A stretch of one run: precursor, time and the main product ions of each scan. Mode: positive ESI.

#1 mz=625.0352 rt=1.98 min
351.9576:4 393.9649:4 413.9774:3 455.9857:4 477.9934:5 540.0040:21 541.0067:4 558.0182:5 622.0279:100 623.0289:28

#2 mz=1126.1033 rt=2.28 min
146.0543:5 188.0710:60 189.0690:8 203.0506:5 205.0972:100 206.1014:6 207.0993:6 278.0885:5 422.1747:5 644.0446:6 660.4561:5 803.7971:6 922.0192:14 923.0165:8 929.1763:6 939.9385:5 1122.7805:5

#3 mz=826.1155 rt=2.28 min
146.0564:5 175.1172:6 188.0710:81 189.0741:9 203.0541:7 205.0973:25 227.0808:5 490.2323:5 581.0959:5 612.3317:6 621.9652:9 622.0284:100 623.0425:18 823.0236:5

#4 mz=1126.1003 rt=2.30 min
118.0706:4 142.0669:5 188.0708:89 189.0813:6 205.0969:100 498.1322:6 723.1381:5 922.0068:19 923.0149:6

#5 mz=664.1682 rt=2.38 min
142.0869:7 177.0322:18 231.0446:11 259.1085:8 261.1269:6 293.0960:33 306.0714:6 325.0978:5 335.0838:8 437.1497:100 438.1538:21 439.1461:10 491.1609:9 503.1629:8 535.1281:12 548.1769:9 566.1927:96 567.1974:21 568.1951:14 589.1440:5 622.0251:6 664.1687:23

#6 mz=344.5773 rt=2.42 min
97.0260:7 100.0382:4 118.0831:4 124.0741:13 125.0723:5 129.0723:4 132.0521:8 136.0617:100 137.0661:9 143.0687:5 146.0555:5 159.0559:13 166.0570:4 179.1774:6 184.0945:5 185.0899:7 204.0299:4 241.0728:6 261.1245:18 286.0502:4 295.1198:5 312.0342:6

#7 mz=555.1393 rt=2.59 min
84.0861:8 101.0713:10 110.0694:20 112.0881:15 153.0313:9 167.0905:15 177.9846:8 179.0511:14 194.0464:14 194.0980:9 198.0567:11 205.0656:24 208.0497:7 209.0859:9 226.1554:8 230.1476:8 231.0422:22 231.1362:13 233.0533:18 248.0578:100 249.0643:11 250.0475:12

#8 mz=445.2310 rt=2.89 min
86.1007:8 98.0617:7 129.1019:10 148.0597:9 159.0927:7 173.1260:8 174.0580:7 178.0720:100 179.0764:15 181.1022:6 185.0951:8 213.1253:10 226.1475:6 240.1301:6 297.1034:9 298.1168:8 328.1881:8 347.1598:10 368.1898:7 384.1548:7 385.7287:6 408.2070:6

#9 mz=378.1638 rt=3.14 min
107.0499:5 138.0515:4 157.0790:5 160.0786:8 172.0550:8 172.0848:45 173.0867:6 179.0503:5 198.0612:16 198.0923:6 200.0817:13 206.0407:5 209.0592:5 216.0768:27 217.0746:5 219.0880:7 228.1444:4 243.0867:100 244.0891:22 245.0908:6 263.0939:5 360.1368:4

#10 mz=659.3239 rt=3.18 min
145.0465:9 155.0730:6 163.0598:6 169.0942:11 187.0697:8 188.0967:6 198.1130:7 209.1035:7 213.0495:6 223.1105:6 230.1117:100 231.1110:20 257.1117:5 302.1382:6 348.1496:6 352.1157:8 377.1479:7 398.1999:15 477.2093:6 603.7234:6 652.9520:7 657.3999:6

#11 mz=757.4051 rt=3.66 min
84.0440:5 171.1143:3 185.0915:15 213.1581:10 227.0732:3 243.1319:14 244.0901:10 256.1647:29 257.1697:3 262.1001:7 284.1586:100 285.1606:19 342.2040:5 357.1749:4 375.1811:7 383.2289:83 384.2314:18 474.2538:3 496.3161:19 497.3246:5

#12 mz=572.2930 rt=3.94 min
120.0805:100 121.0854:11 129.1009:72 171.1072:18 181.0961:20 185.1650:12 199.1018:13 213.1591:17 217.1351:11 221.1286:20 226.1159:40 226.1531:42 231.1502:13 244.1241:32 245.1282:27 249.1200:12 278.1227:16 314.1329:13 328.1785:18 331.1612:92 332.1568:15 346.1726:18

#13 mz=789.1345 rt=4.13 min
86.0971:73 129.1008:25 143.1169:19 155.0803:21 171.1136:68 227.1011:26 265.0844:22 284.1252:23 348.0754:30 369.2173:21 397.2060:29 560.2667:18 745.1044:71 745.3587:100 745.6121:66 745.8622:59 746.1112:32 759.3644:28 759.6166:39 759.8631:33 760.3724:17 787.6340:70

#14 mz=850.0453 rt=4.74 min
84.0465:7 104.0536:9 120.0806:17 129.1015:15 135.0031:14 136.0770:17 159.0922:6 185.0929:8 187.0654:6 187.1474:6 204.0852:8 215.1380:7 233.0805:10 462.2683:11 520.2661:6 560.2666:22 569.2079:6 644.0035:8 807.9983:100 808.9883:15 809.0080:15 850.0512:10

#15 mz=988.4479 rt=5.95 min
86.0975:7 152.0707:37 220.0324:12 361.2708:37 362.2752:17 502.2866:17 503.2903:12 562.2892:10 563.2986:7 580.2973:100 581.3060:31 582.3012:10 610.3118:34 611.3101:12 628.3204:38 629.3447:10 646.3315:11 647.3406:7 664.3555:9 790.3715:8 952.4353:9 988.4490:23

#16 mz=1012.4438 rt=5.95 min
104.1079:8 135.0016:6 140.0737:8 152.0703:24 170.0802:14 250.0515:7 385.2692:10 508.2771:7 526.2976:20 527.2906:12 552.1928:9 604.3014:100 605.3007:30 634.3078:28 652.3192:19 653.3361:17 688.3572:11 814.3794:12 815.3893:14 832.3981:10 833.4260:6 1012.4467:22

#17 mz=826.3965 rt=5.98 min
95.0907:7 120.0859:9 136.0793:10 152.0745:10 203.1639:7 203.1862:7 207.1002:7 219.1417:6 220.0380:38 250.0460:14 268.0573:12 313.1201:7 321.1262:6 361.2733:100 362.2745:14 411.7074:7 430.1036:8 462.2721:6 466.1340:9 580.3038:14 629.3382:7 790.3815:8

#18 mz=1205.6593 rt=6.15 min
104.1089:30 105.1128:5 157.1364:5 184.0759:14 258.1084:5 263.1658:7 304.9681:5 359.2584:5 481.2256:4 516.3111:11 518.3195:91 519.3226:40 520.3234:7 521.3124:6 540.3036:56 541.2946:5 542.3188:100 543.3287:24 544.3217:5 564.3065:19 566.3091:5 1203.5664:5

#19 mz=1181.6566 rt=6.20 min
104.1085:6 494.3228:100 495.3231:23 496.3331:3 516.3032:58 517.3062:14 518.3176:12 519.3255:4

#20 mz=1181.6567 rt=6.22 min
104.1066:3 494.3204:100 495.3237:29 496.3292:3 516.3029:39 517.3058:12 518.3157:5

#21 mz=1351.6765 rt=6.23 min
494.3222:8 516.3004:6 580.2987:3 605.3208:4 646.3365:7 647.3341:5 652.3270:6 663.3114:3 664.2615:3 664.3416:90 665.3425:29 666.3522:6 670.3354:8 671.3268:5 686.3301:26 687.3277:12 688.2545:5 688.3420:100 689.3444:31 690.3467:11 710.3122:7 1351.6930:6

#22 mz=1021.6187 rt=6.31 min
184.0727:64 185.0754:3 520.3361:100 521.3375:31 522.3434:6 542.3154:6

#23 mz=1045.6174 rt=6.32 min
184.0721:100 185.0775:9 483.2449:4 502.3279:4 520.3372:84 521.3399:35 522.3433:8 542.3226:17 543.3220:6 544.3354:42 545.3419:16 566.3141:4

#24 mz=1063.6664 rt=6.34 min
86.0995:4 184.0729:100 185.0800:3 494.3228:4 520.3389:68 521.3408:15 542.3178:13 543.3216:5 544.3386:60 545.3414:20 546.3377:4 566.3171:12 567.3201:3 568.3357:4 590.3195:5 1063.6755:24

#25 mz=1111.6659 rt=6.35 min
104.1059:8 184.0731:100 185.0727:8 507.2408:6 508.2452:4 520.3428:4 531.2475:7 542.3199:31 543.3239:11 544.3369:80 545.3401:22 546.3470:8 566.3182:54 567.3215:18 568.3372:87 569.3477:25 570.3439:5 590.3173:52 591.3273:15 638.3212:5 1109.6493:19 1111.6680:32

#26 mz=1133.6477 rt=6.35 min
104.1099:6 184.0716:84 185.0758:7 507.2566:8 520.3356:29 521.3396:8 531.2519:9 532.2515:4 542.3206:5 543.3149:5 544.3356:11 550.3242:5 566.3179:59 567.3238:20 568.2523:4 568.3381:100 569.3428:25 570.3469:6 590.3199:67 591.3253:23 592.3285:7 1133.6498:21

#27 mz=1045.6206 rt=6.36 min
184.0725:100 185.0759:7 520.3373:44 521.3416:12 522.3501:3 542.3204:13 543.3213:4 544.3370:71 545.3418:25 546.3348:3 548.2747:4 566.3140:12 567.3253:4 568.3375:62 569.3402:20 570.3495:6

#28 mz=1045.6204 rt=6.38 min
104.1076:4 184.0727:9 520.3380:100 521.3409:32 522.3430:7 542.3205:14 543.3246:4 544.3364:11 545.3406:4

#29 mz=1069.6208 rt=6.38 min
104.1077:12 184.0736:46 483.2466:5 502.2910:4 520.3403:31 521.3414:21 522.3461:4 526.2890:6 542.3210:100 543.3207:28 544.3375:96 545.3404:29 546.3489:8 548.2727:9 566.3196:11 567.3232:4 568.3383:97 569.3406:30 570.3440:5 590.3193:5 591.3262:3 1065.6832:3

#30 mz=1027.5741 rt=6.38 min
104.1094:5 184.0712:11 361.2719:18 362.2735:4 385.2723:22 386.2794:7 484.2786:11 502.2913:64 503.2905:18 504.2954:5 508.2811:16 509.2826:5 520.3381:32 521.3404:38 522.3458:20 523.3452:5 524.2737:12 525.2761:4 526.2894:100 527.2938:29 528.2952:6 542.3141:5

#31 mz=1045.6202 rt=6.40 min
104.1074:7 184.0720:9 520.3361:100 521.3393:44 522.3424:14 542.3193:7 544.3378:27 545.3425:9 1041.6781:5

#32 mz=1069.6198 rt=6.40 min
104.1076:18 184.0720:19 520.3366:34 521.3408:27 522.3429:10 523.3421:3 542.3187:16 543.3204:5 544.3367:100 545.3397:47 546.3451:20 566.3179:8 567.3218:3 568.3373:95 569.3403:31 570.3414:7 1064.6747:5 1065.6771:14 1066.6757:5

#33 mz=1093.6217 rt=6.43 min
104.1067:25 184.0721:21 185.0754:3 520.3391:31 521.3415:30 522.3406:15 542.3143:4 544.3370:61 545.3401:53 546.3425:17 547.3444:5 566.3211:15 567.3251:3 568.3375:100 569.3395:53 570.3380:11 571.3511:4 590.3152:13 591.3245:3 1088.6687:7 1089.6766:17 1090.6879:9

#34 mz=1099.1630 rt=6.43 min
104.1105:15 520.3386:68 521.3474:23 526.3015:13 542.3150:56 543.3121:38 544.3268:66 545.3435:21 566.3114:55 567.3239:20 568.3359:100 569.3456:86 570.3349:32 571.3334:8 590.3230:56 591.3293:27 1063.6622:22 1064.6656:16 1085.6489:22 1086.6486:15 1087.6743:22 1088.6779:15

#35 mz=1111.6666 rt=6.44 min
104.1076:20 184.0722:9 507.2444:5 520.3334:4 526.3218:4 542.3207:21 543.3210:8 544.3367:99 545.3411:28 546.3424:6 566.3176:40 567.3210:11 568.3366:100 569.3414:30 570.3435:5 590.3193:29 591.3199:8 647.4302:3 1109.6497:16 1111.6713:41

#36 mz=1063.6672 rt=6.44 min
104.1071:15 184.0704:11 520.3379:100 521.3421:25 542.3190:20 543.3208:6 544.3357:72 545.3409:30 546.3424:4 566.3228:5 568.3356:3 1061.6499:4 1063.6713:29

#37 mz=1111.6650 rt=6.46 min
86.0992:5 104.1071:39 105.1134:5 184.0720:17 483.2493:4 520.3333:7 531.2455:6 542.3202:51 543.3210:16 544.3361:76 545.3432:37 550.3201:5 566.3195:61 567.3263:21 568.3365:100 569.3392:28 570.3478:8 590.3183:46 591.3214:26 592.3234:6 1109.6556:16 1111.6643:23

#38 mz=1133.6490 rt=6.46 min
104.1076:37 184.0703:19 385.2466:5 496.3366:7 507.2390:8 518.3146:7 520.3354:19 531.2645:5 542.3141:7 543.3318:8 544.3428:17 545.3406:11 566.3191:76 567.3207:22 568.3361:100 569.3367:14 570.3448:11 590.2404:6 590.3159:72 591.3215:29 672.4470:5 1133.6542:11

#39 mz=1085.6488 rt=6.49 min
104.1080:18 184.0732:25 459.2498:8 496.2445:4 496.3387:26 497.3472:9 498.3615:3 518.3177:100 519.3230:18 520.3399:19 521.3436:6 531.2528:6 542.3203:13 543.3248:6 544.3413:17 566.3242:10 567.3224:3 568.3426:12 590.3214:42 591.3301:11 592.3262:9 1085.6539:19

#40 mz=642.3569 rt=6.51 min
106.0673:5 122.0601:7 134.0613:4 140.0702:13 152.0694:22 170.0803:9 188.0918:50 206.1011:8 220.0358:13 283.0179:25 294.0711:6 339.2871:100 340.2922:22 341.2931:3 361.2724:5 463.2177:4 540.3021:7 541.3149:3 558.3178:21 559.3207:5 588.3315:5 606.3333:5

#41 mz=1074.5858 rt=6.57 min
104.1069:5 159.0904:3 184.0708:11 313.2744:21 314.2787:8 362.2792:4 393.2370:4 436.2789:26 437.2854:6 454.2918:100 455.2949:29 496.3405:8 504.2996:6 518.3201:14 520.3327:3 528.3099:3 570.3500:7 618.2426:6 619.2576:4

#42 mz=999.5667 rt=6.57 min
104.1075:10 147.0814:5 184.0728:27 216.0587:5 313.2732:38 314.2738:6 361.2708:9 436.2759:18 437.2863:10 454.2892:100 455.2898:29 456.2844:6 496.3385:35 497.3410:13 518.3199:21 544.3438:6 546.2717:6 546.3491:23 547.2932:7 547.3361:5 568.3306:5 571.3621:5

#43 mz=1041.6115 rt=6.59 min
104.1080:7 184.0727:9 496.3375:100 497.3409:29 498.3481:4 518.3214:8 546.3534:18 547.3567:7

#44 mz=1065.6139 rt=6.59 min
104.1080:8 184.0717:7 459.2503:5 496.3374:100 497.3392:27 498.3411:4 518.3185:36 519.3206:11 568.3361:7 570.3500:7 571.3571:3 1063.6820:4

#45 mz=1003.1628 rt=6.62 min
104.1116:4 184.0695:5 455.3119:3 456.3016:3 480.3330:3 496.3372:100 497.3396:30 498.3344:5 499.3775:4 518.3250:38 519.3207:11 520.3317:4 546.3548:19 547.3563:8 991.6737:47 992.5649:5 992.6761:23 993.6950:10 994.6656:4 995.2622:3 997.5826:3

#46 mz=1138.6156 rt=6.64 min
104.1085:4 184.0741:3 459.2501:5 496.3381:16 497.3396:4 518.3187:100 519.3207:19 520.3242:5 522.3511:14 546.3535:5

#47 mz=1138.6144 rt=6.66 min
104.1093:7 184.0725:48 496.3385:8 497.3332:5 518.3195:100 519.3199:26 520.3327:5 522.3520:72 523.3566:11 544.3331:8 546.3560:4 568.3405:5

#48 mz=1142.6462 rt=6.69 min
104.1099:21 181.0487:4 184.0710:77 185.0785:4 460.2662:4 496.3355:15 518.3175:51 519.3270:25 520.3310:4 522.2822:5 522.3546:100 523.3555:26 524.3668:5 544.3278:10 545.3439:5 546.2814:4 546.3433:4 547.2863:4 570.2756:4 571.3691:6 582.2867:4 665.2593:4

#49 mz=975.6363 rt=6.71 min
104.1069:17 184.0719:15 185.0530:3 478.3296:12 496.3336:100 497.3399:32 498.3623:4 518.3206:5 522.3548:6 544.3267:12 545.3378:4 665.2465:3

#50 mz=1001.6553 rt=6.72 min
184.0720:24 518.3181:12 519.3207:5 522.3546:100 523.3560:27 524.2720:13 524.3676:5 544.3371:11 602.2875:3

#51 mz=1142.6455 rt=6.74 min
104.1067:8 184.0728:6 522.3524:100 523.3524:28 524.3580:6 544.3387:14 545.3341:3

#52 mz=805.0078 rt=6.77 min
104.1078:23 485.2628:5 522.3543:5 544.3361:100 545.3353:26 546.3355:5

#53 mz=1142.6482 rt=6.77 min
184.0722:5 522.3531:100 523.3553:26 524.3524:4 544.3303:14 545.3412:3

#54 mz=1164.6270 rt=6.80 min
104.1032:11 518.2850:4 522.3538:20 523.3530:9 544.3337:100 545.3344:26 546.3458:8 547.2835:5

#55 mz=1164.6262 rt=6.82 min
102.0922:6 104.1057:21 184.0721:7 249.1205:6 289.1342:6 297.1384:6 311.1766:7 393.2342:8 463.1742:7 522.3510:21 523.3694:8 544.2694:6 544.3369:100 545.3427:22 546.2774:16 553.2736:6 1013.5106:5 1162.6926:9

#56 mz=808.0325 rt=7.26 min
104.1070:13 184.0696:11 487.2725:8 546.3527:100 547.3567:26 548.3596:6

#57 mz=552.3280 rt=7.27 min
86.0944:6 105.1070:3 184.0730:100 212.0345:3 213.0557:4 240.0960:7 241.0194:4 269.2212:3 283.9716:3 300.0219:5 302.0064:6 303.0076:3 341.3014:3 454.9750:3 506.3638:16 507.3515:3 524.3751:14 525.3739:4 526.2473:3 526.3846:3 549.3643:3 550.3868:5

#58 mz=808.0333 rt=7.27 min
95.0914:7 104.1106:7 105.1036:6 106.1142:5 107.0870:7 184.0738:33 185.0807:7 222.0979:5 383.0638:5 487.2692:12 488.2809:6 524.2894:7 524.3514:8 546.3527:100 547.3654:26 548.3538:5 698.4286:5 806.5241:8

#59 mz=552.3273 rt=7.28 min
104.1080:16 184.0741:100 185.0676:4 193.0817:6 224.1103:4 275.9587:4 283.9995:4 314.0251:4 320.8800:4 328.0397:4 341.3061:7 359.0267:6 365.3092:4 379.2490:6 439.1878:5 450.0244:5 491.3090:9 506.3593:10 524.3697:22 525.3830:4 550.3815:7

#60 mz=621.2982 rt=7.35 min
159.0645:14 176.9968:12 249.9945:11 265.0073:12 267.9958:12 283.0142:20 319.2202:13 331.9514:13 361.2737:13 374.0248:12 393.9656:20 413.9731:21 415.9698:13 441.2419:12 455.9819:23 459.2438:11 475.9957:48 477.9947:52 478.9861:14 540.0084:100 541.0048:27 558.0174:21

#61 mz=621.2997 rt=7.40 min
184.0729:25 256.0144:9 265.0103:9 311.9185:8 331.9565:12 351.9494:8 354.9356:8 363.2708:9 393.9718:21 413.9703:15 415.9729:11 437.8400:8 442.2499:8 455.9954:10 457.9706:9 475.9994:12 477.9921:23 539.9583:10 540.0004:100 541.0117:26 558.0093:23 560.0290:9

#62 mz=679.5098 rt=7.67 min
184.0716:11 273.0348:5 346.2091:5 349.1569:4 351.2485:100 352.2486:26 353.2538:12 355.1965:5 377.3018:6 405.2108:4 409.9214:5

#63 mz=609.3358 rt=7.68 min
135.0041:15 136.0109:4 178.1343:5 181.0796:4 182.0935:4 184.0756:6 200.9488:4 249.1037:4 264.1834:4 281.1212:4 609.3415:100

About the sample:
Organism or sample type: Mus musculus
Acquired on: maXis 4G
This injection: extract: methanol-water (7:3); material: liver; treatment: vehicle
Data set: Bile acids gavage experiment
Accession: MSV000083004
